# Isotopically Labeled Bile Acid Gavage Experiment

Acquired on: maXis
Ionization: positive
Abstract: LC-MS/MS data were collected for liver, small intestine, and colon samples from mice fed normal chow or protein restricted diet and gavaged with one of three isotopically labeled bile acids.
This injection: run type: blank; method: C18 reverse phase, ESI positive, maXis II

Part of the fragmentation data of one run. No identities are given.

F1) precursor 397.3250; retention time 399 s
115.958 (14%)
133.971 (6%)
274.973 (5%)
379.316 (100%)
380.318 (28%)
397.329 (6%)

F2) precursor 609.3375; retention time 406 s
209.078 (7%)
607.316 (5%)
609.337 (100%)

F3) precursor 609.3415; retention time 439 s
181.081 (4%)
607.335 (7%)
609.341 (100%)

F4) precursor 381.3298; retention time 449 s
111.037 (8%)
113.017 (7%)
129.048 (27%)
144.959 (5%)
145.043 (14%)
179.068 (5%)
181.082 (6%)
347.285 (6%)
363.316 (24%)
364.321 (7%)
365.302 (9%)
381.327 (100%)

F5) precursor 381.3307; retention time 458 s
111.036 (13%)
127.031 (8%)
129.048 (25%)
131.027 (5%)
139.073 (8%)
145.043 (23%)
195.101 (6%)
347.284 (6%)
363.323 (15%)
365.301 (13%)
381.329 (100%)

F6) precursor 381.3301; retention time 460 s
111.039 (7%)
123.040 (5%)
123.081 (6%)
127.033 (8%)
129.048 (25%)
130.049 (6%)
137.058 (5%)
145.043 (17%)
363.315 (13%)
365.299 (7%)
366.295 (5%)
381.329 (100%)

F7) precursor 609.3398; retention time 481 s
198.079 (3%)
208.890 (2%)
226.951 (3%)
343.219 (4%)
607.323 (7%)
609.341 (100%)

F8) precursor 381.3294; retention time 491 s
109.102 (3%)
111.037 (13%)
113.015 (5%)
121.064 (4%)
127.030 (5%)
129.047 (25%)
130.049 (3%)
131.027 (3%)
137.057 (3%)
145.042 (18%)
347.289 (3%)
363.319 (22%)
364.319 (4%)
365.299 (12%)
366.302 (4%)
381.330 (100%)

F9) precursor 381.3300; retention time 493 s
90.977 (3%)
95.005 (8%)
111.037 (14%)
112.039 (4%)
113.015 (4%)
125.044 (3%)
127.032 (6%)
128.032 (3%)
129.047 (29%)
131.027 (8%)
145.044 (24%)
237.112 (3%)
347.290 (9%)
363.319 (16%)
364.329 (3%)
365.293 (4%)
381.330 (100%)

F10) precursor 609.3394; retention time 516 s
158.963 (3%)
181.085 (2%)
200.953 (5%)
216.922 (2%)
226.948 (2%)
229.084 (2%)
255.118 (2%)
297.141 (2%)
336.928 (2%)
607.325 (11%)
609.342 (100%)

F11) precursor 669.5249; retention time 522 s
80.947 (6%)
90.977 (7%)
123.041 (5%)
193.082 (6%)
194.996 (5%)
198.994 (5%)
200.953 (12%)
211.092 (4%)
216.922 (7%)
226.951 (5%)
267.086 (6%)
268.890 (5%)
311.293 (16%)
339.230 (42%)
340.227 (10%)
415.229 (9%)
416.229 (6%)
417.230 (5%)
507.417 (51%)
508.419 (19%)
509.418 (5%)
604.489 (5%)
651.520 (9%)
653.478 (6%)
654.514 (5%)
667.517 (7%)
669.526 (100%)

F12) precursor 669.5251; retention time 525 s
90.978 (6%)
132.987 (6%)
153.052 (6%)
181.082 (6%)
200.954 (12%)
205.082 (5%)
216.921 (7%)
218.918 (4%)
226.952 (5%)
231.066 (5%)
291.911 (5%)
305.203 (5%)
307.152 (8%)
311.293 (12%)
329.116 (5%)
339.230 (46%)
340.233 (9%)
415.223 (11%)
507.419 (53%)
508.421 (20%)
509.418 (7%)
584.419 (7%)
653.495 (10%)
666.429 (6%)
669.524 (100%)

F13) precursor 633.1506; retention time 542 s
147.003 (1%)
158.963 (6%)
223.065 (2%)
225.062 (1%)
226.952 (6%)
239.092 (1%)
253.103 (1%)
301.060 (2%)
342.017 (1%)
355.071 (1%)
356.074 (1%)
357.066 (4%)
361.024 (1%)
362.849 (1%)
362.917 (1%)
633.150 (100%)

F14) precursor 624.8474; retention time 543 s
158.963 (5%)
216.923 (3%)
226.953 (3%)
355.070 (5%)
477.989 (6%)
540.004 (11%)
558.019 (4%)
622.028 (100%)
623.033 (20%)

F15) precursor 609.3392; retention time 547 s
80.947 (2%)
123.044 (2%)
158.962 (3%)
161.017 (2%)
177.085 (2%)
200.951 (21%)
216.922 (2%)
226.949 (5%)
336.926 (4%)
355.068 (2%)
437.193 (2%)
607.326 (8%)
607.383 (2%)
609.340 (100%)

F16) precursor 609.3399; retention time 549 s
104.991 (1%)
158.962 (4%)
184.888 (2%)
197.077 (1%)
200.951 (17%)
216.923 (2%)
226.949 (1%)
280.893 (2%)
336.929 (3%)
607.323 (8%)
607.406 (2%)
609.338 (100%)

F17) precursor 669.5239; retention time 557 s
128.954 (4%)
158.962 (4%)
179.001 (6%)
200.952 (16%)
216.921 (9%)
226.947 (7%)
311.295 (22%)
312.299 (5%)
339.227 (55%)
340.230 (13%)
341.236 (6%)
360.320 (6%)
365.198 (4%)
415.228 (7%)
507.415 (32%)
508.417 (19%)
509.411 (5%)
510.419 (8%)
583.416 (6%)
601.477 (5%)
651.509 (4%)
652.523 (5%)
653.496 (7%)
655.501 (5%)
666.632 (5%)
667.507 (4%)
667.641 (6%)
669.524 (100%)

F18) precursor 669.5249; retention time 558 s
158.962 (5%)
181.081 (4%)
200.951 (11%)
214.984 (4%)
216.919 (7%)
226.949 (10%)
280.899 (4%)
311.293 (33%)
312.299 (5%)
332.301 (4%)
339.228 (58%)
340.228 (21%)
341.237 (5%)
507.415 (55%)
508.418 (23%)
509.416 (8%)
510.410 (4%)
601.482 (5%)
651.519 (6%)
652.516 (4%)
653.495 (14%)
654.513 (5%)
655.498 (4%)
666.635 (8%)
667.508 (4%)
667.576 (5%)
667.634 (4%)
669.524 (100%)

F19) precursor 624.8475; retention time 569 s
158.965 (8%)
200.951 (6%)
216.922 (11%)
226.951 (17%)
393.969 (4%)
477.992 (3%)
540.007 (6%)
558.014 (4%)
622.029 (100%)
623.030 (15%)

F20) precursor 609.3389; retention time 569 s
90.977 (2%)
123.042 (2%)
132.988 (1%)
135.002 (1%)
158.965 (3%)
175.034 (1%)
179.069 (1%)
184.889 (1%)
200.951 (21%)
209.074 (1%)
216.919 (2%)
218.922 (1%)
268.944 (1%)
280.899 (1%)
336.925 (4%)
355.072 (1%)
437.191 (1%)
607.325 (9%)
607.494 (1%)
609.338 (100%)

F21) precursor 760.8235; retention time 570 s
90.976 (4%)
135.001 (3%)
158.964 (7%)
184.073 (100%)
185.073 (4%)
200.951 (3%)
216.923 (22%)
218.918 (7%)
226.951 (53%)
352.895 (7%)
354.896 (3%)
362.927 (6%)
420.883 (5%)
488.879 (4%)
758.018 (3%)
758.566 (11%)

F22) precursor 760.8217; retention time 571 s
158.963 (7%)
184.073 (100%)
185.076 (8%)
197.077 (3%)
200.951 (5%)
216.922 (19%)
218.919 (6%)
226.951 (50%)
227.956 (7%)
268.962 (3%)
336.926 (4%)
352.897 (13%)
354.894 (6%)
362.926 (5%)
420.888 (7%)
430.909 (5%)
488.866 (3%)
601.492 (5%)
757.560 (4%)
758.558 (11%)

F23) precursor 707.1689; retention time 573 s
90.976 (4%)
123.046 (2%)
139.072 (1%)
158.964 (5%)
200.950 (8%)
216.922 (3%)
218.921 (1%)
226.950 (8%)
227.954 (3%)
243.941 (2%)
293.132 (2%)
295.150 (1%)
298.971 (1%)
299.063 (2%)
310.836 (1%)
320.861 (1%)
336.930 (1%)
356.083 (1%)
378.819 (1%)
420.885 (2%)
705.487 (2%)
705.618 (2%)
707.168 (100%)

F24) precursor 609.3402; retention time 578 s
90.977 (2%)
123.042 (2%)
135.002 (1%)
158.963 (2%)
163.075 (1%)
184.889 (1%)
200.952 (26%)
216.920 (2%)
218.919 (1%)
226.950 (4%)
270.994 (1%)
281.101 (1%)
283.263 (1%)
336.926 (2%)
607.326 (6%)
607.426 (1%)
609.341 (100%)

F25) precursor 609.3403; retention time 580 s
90.976 (1%)
132.988 (1%)
158.964 (2%)
191.071 (1%)
200.951 (31%)
206.895 (1%)
226.951 (5%)
283.272 (1%)
336.924 (5%)
607.326 (9%)
607.409 (1%)
609.340 (100%)

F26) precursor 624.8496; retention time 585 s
158.962 (16%)
197.077 (3%)
200.952 (5%)
216.925 (18%)
218.920 (7%)
226.952 (26%)
237.109 (4%)
475.997 (3%)
540.009 (13%)
558.025 (3%)
622.031 (100%)
623.037 (24%)

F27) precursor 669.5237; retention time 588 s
123.042 (4%)
147.003 (3%)
179.001 (5%)
190.924 (4%)
200.951 (28%)
216.923 (9%)
218.920 (5%)
226.952 (12%)
269.961 (3%)
311.295 (33%)
312.297 (6%)
326.901 (5%)
339.228 (57%)
340.228 (12%)
341.230 (5%)
415.233 (3%)
507.417 (48%)
508.418 (23%)
509.413 (7%)
583.416 (5%)
585.408 (5%)
651.518 (3%)
652.502 (4%)
653.497 (11%)
655.491 (4%)
666.643 (6%)
667.640 (4%)
669.523 (100%)

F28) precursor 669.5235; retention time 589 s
123.040 (3%)
158.964 (8%)
200.952 (26%)
216.923 (7%)
226.950 (15%)
268.960 (4%)
311.294 (27%)
312.295 (6%)
336.926 (5%)
339.228 (39%)
340.233 (21%)
341.233 (5%)
360.324 (3%)
415.226 (7%)
507.417 (49%)
508.420 (21%)
509.421 (7%)
583.420 (5%)
585.421 (3%)
601.482 (4%)
602.501 (4%)
651.523 (4%)
652.518 (4%)
653.488 (8%)
654.498 (6%)
666.637 (7%)
667.514 (6%)
669.524 (100%)

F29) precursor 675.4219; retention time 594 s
90.975 (4%)
132.984 (10%)
135.003 (4%)
158.966 (11%)
181.086 (4%)
190.923 (4%)
197.077 (4%)
200.952 (100%)
206.894 (6%)
208.890 (4%)
216.923 (26%)
218.920 (7%)
226.952 (33%)
266.846 (6%)
268.938 (5%)
336.925 (23%)
338.342 (7%)
340.231 (7%)
340.354 (4%)
341.227 (5%)
344.861 (5%)
394.883 (4%)
404.919 (6%)
510.412 (5%)
609.332 (5%)
672.523 (30%)
673.526 (18%)
675.422 (86%)

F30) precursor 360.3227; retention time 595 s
90.977 (100%)
158.964 (42%)
184.885 (4%)
226.954 (18%)
340.229 (6%)

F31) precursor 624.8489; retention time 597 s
90.976 (6%)
158.963 (20%)
200.954 (7%)
216.923 (32%)
218.921 (9%)
226.951 (42%)
331.955 (3%)
477.994 (5%)
540.006 (11%)
558.022 (4%)
621.408 (4%)
622.029 (100%)
623.035 (24%)
623.324 (6%)

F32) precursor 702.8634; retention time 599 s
90.977 (8%)
158.964 (20%)
200.951 (3%)
216.924 (16%)
226.951 (100%)
232.910 (4%)
243.937 (3%)
251.126 (3%)
255.114 (4%)
294.939 (5%)
362.927 (18%)
430.908 (4%)
497.271 (4%)
632.325 (3%)
645.363 (5%)
671.383 (14%)
672.383 (7%)
689.386 (3%)
699.550 (7%)

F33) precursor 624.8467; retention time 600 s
90.976 (7%)
158.964 (17%)
200.951 (8%)
216.923 (22%)
218.918 (4%)
226.950 (28%)
477.993 (6%)
540.007 (11%)
558.022 (3%)
622.030 (100%)
623.030 (10%)

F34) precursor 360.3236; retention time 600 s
90.976 (100%)
158.964 (50%)
226.953 (23%)
249.113 (5%)
340.232 (8%)
341.218 (7%)

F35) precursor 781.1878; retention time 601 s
80.949 (2%)
90.975 (5%)
103.012 (2%)
146.982 (5%)
158.964 (6%)
161.019 (2%)
181.084 (2%)
184.072 (12%)
200.952 (4%)
209.084 (2%)
216.923 (8%)
226.952 (15%)
268.963 (3%)
283.113 (2%)
295.149 (2%)
310.941 (2%)
326.895 (2%)
336.930 (2%)
355.063 (4%)
357.066 (2%)
379.311 (2%)
420.884 (2%)
597.481 (2%)
713.355 (2%)
764.633 (2%)
777.574 (2%)
779.595 (2%)
781.186 (100%)

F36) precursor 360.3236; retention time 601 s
90.977 (100%)
158.964 (47%)
226.951 (38%)
340.229 (14%)

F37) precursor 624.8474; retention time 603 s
90.975 (7%)
158.964 (15%)
200.952 (5%)
216.921 (22%)
218.920 (10%)
226.951 (28%)
477.992 (3%)
540.007 (12%)
558.017 (4%)
622.026 (100%)
623.034 (19%)

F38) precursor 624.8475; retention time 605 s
90.976 (5%)
158.963 (12%)
200.950 (4%)
216.921 (18%)
218.919 (7%)
226.951 (29%)
475.993 (3%)
540.008 (12%)
558.017 (5%)
621.415 (3%)
622.029 (100%)
623.034 (17%)
623.331 (4%)

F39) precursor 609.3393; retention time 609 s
90.976 (1%)
123.041 (1%)
132.987 (2%)
158.964 (2%)
181.085 (1%)
197.081 (1%)
200.952 (30%)
209.080 (1%)
216.923 (1%)
218.923 (1%)
226.951 (4%)
249.111 (1%)
283.265 (2%)
336.926 (4%)
607.322 (11%)
607.491 (1%)
609.340 (100%)

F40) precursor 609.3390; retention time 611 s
123.041 (1%)
132.987 (2%)
158.964 (5%)
200.951 (36%)
207.097 (1%)
216.922 (2%)
218.917 (1%)
226.952 (3%)
271.113 (1%)
336.926 (4%)
607.323 (7%)
609.340 (100%)

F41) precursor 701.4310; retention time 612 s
80.948 (8%)
90.977 (6%)
158.964 (22%)
181.079 (4%)
195.100 (5%)
197.077 (4%)
200.954 (9%)
209.079 (4%)
216.922 (11%)
226.951 (100%)
227.953 (4%)
232.905 (3%)
235.102 (3%)
283.107 (3%)
294.939 (5%)
326.898 (3%)
339.228 (4%)
362.927 (14%)
430.917 (8%)
437.193 (4%)
698.492 (10%)
698.567 (12%)
698.981 (4%)
699.368 (5%)
699.553 (14%)
701.433 (95%)

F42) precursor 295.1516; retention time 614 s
90.976 (100%)
123.043 (9%)
123.078 (7%)
158.965 (37%)
163.071 (6%)
179.070 (11%)
221.113 (9%)
223.094 (6%)
226.951 (5%)
237.110 (18%)
293.133 (9%)
293.178 (7%)
295.148 (9%)

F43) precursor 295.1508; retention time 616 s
90.976 (100%)
158.964 (34%)
179.069 (22%)
221.119 (8%)
226.951 (18%)
235.091 (10%)
237.114 (7%)
238.114 (8%)
247.132 (6%)
293.138 (5%)

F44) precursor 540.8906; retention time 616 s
80.947 (11%)
90.975 (11%)
123.039 (14%)
132.986 (6%)
135.003 (12%)
158.964 (10%)
177.088 (5%)
181.083 (7%)
195.100 (6%)
200.953 (100%)
209.079 (7%)
216.921 (8%)
218.919 (7%)
223.099 (7%)
226.953 (9%)
237.111 (6%)
256.264 (63%)
257.263 (7%)
283.263 (21%)
284.295 (20%)
285.297 (10%)
295.148 (12%)
311.296 (43%)
312.297 (10%)
537.617 (32%)
538.297 (7%)
538.618 (17%)
539.274 (6%)

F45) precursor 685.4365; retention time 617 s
80.947 (6%)
82.944 (2%)
90.975 (5%)
123.041 (6%)
137.058 (2%)
158.962 (6%)
163.076 (3%)
197.078 (2%)
200.951 (2%)
208.891 (3%)
216.923 (28%)
218.918 (15%)
223.091 (3%)
226.951 (35%)
267.121 (3%)
274.973 (3%)
295.154 (2%)
311.150 (3%)
342.868 (5%)
352.898 (3%)
354.893 (2%)
412.854 (3%)
441.206 (2%)
683.398 (3%)
683.466 (3%)
683.540 (3%)
683.631 (2%)
685.434 (100%)

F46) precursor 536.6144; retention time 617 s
80.947 (2%)
88.078 (2%)
90.980 (4%)
121.062 (2%)
132.986 (3%)
158.963 (4%)
177.093 (2%)
179.067 (2%)
179.104 (2%)
195.099 (3%)
200.953 (14%)
205.044 (4%)
206.897 (3%)
208.894 (2%)
216.923 (16%)
223.094 (3%)
226.949 (3%)
237.110 (3%)
256.263 (11%)
271.119 (2%)
281.095 (3%)
283.262 (4%)
284.293 (3%)
284.333 (2%)
311.293 (8%)
349.164 (3%)
534.601 (2%)
536.614 (100%)

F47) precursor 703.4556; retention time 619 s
80.948 (2%)
90.977 (6%)
123.041 (2%)
137.054 (2%)
158.964 (12%)
190.924 (2%)
194.086 (1%)
197.075 (2%)
200.953 (4%)
209.075 (2%)
216.924 (4%)
226.951 (39%)
227.953 (2%)
232.910 (1%)
233.072 (1%)
235.127 (2%)
255.115 (1%)
294.940 (2%)
315.023 (1%)
362.927 (5%)
430.926 (2%)
570.388 (1%)
641.550 (1%)
644.538 (1%)
701.437 (6%)
701.563 (3%)
701.661 (2%)
703.455 (100%)

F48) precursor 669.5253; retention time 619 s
123.040 (4%)
194.997 (4%)
195.100 (4%)
200.952 (18%)
206.892 (4%)
213.005 (5%)
216.922 (14%)
226.951 (11%)
311.294 (23%)
312.294 (5%)
326.899 (4%)
339.229 (54%)
340.233 (13%)
507.416 (55%)
508.420 (26%)
509.422 (6%)
583.415 (5%)
584.417 (4%)
601.488 (5%)
651.512 (5%)
653.494 (7%)
654.493 (5%)
655.487 (4%)
666.589 (4%)
666.638 (10%)
667.508 (9%)
667.653 (7%)
669.526 (100%)

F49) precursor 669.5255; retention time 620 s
123.041 (3%)
158.965 (5%)
179.002 (4%)
197.078 (3%)
200.952 (11%)
216.923 (9%)
226.950 (11%)
311.296 (21%)
312.299 (6%)
339.229 (43%)
340.230 (16%)
341.227 (5%)
415.227 (3%)
507.418 (45%)
508.420 (18%)
509.424 (6%)
583.412 (5%)
584.417 (5%)
601.486 (3%)
602.494 (3%)
651.516 (7%)
652.520 (3%)
653.491 (7%)
654.497 (5%)
655.494 (4%)
667.516 (6%)
667.648 (3%)
669.524 (100%)

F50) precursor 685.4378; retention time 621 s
90.976 (5%)
123.041 (2%)
137.057 (3%)
158.965 (9%)
164.080 (3%)
175.031 (3%)
193.081 (3%)
195.098 (2%)
200.951 (5%)
206.895 (2%)
209.080 (4%)
216.922 (27%)
218.919 (12%)
226.951 (25%)
249.110 (2%)
251.125 (2%)
274.886 (4%)
282.974 (2%)
286.966 (2%)
311.146 (3%)
342.866 (2%)
352.899 (6%)
410.853 (2%)
683.341 (3%)
683.442 (5%)
683.510 (3%)
683.588 (5%)
685.437 (100%)

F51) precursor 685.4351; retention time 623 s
90.978 (3%)
123.041 (5%)
158.964 (10%)
181.084 (3%)
197.076 (3%)
200.951 (3%)
216.922 (18%)
218.919 (12%)
226.952 (26%)
227.953 (2%)
237.109 (3%)
255.125 (2%)
265.140 (2%)
271.107 (2%)
286.973 (2%)
288.150 (2%)
295.152 (2%)
297.279 (2%)
311.143 (2%)
342.866 (2%)
344.863 (2%)
352.896 (2%)
410.856 (2%)
412.854 (2%)
420.888 (2%)
683.408 (2%)
683.548 (3%)
685.437 (100%)
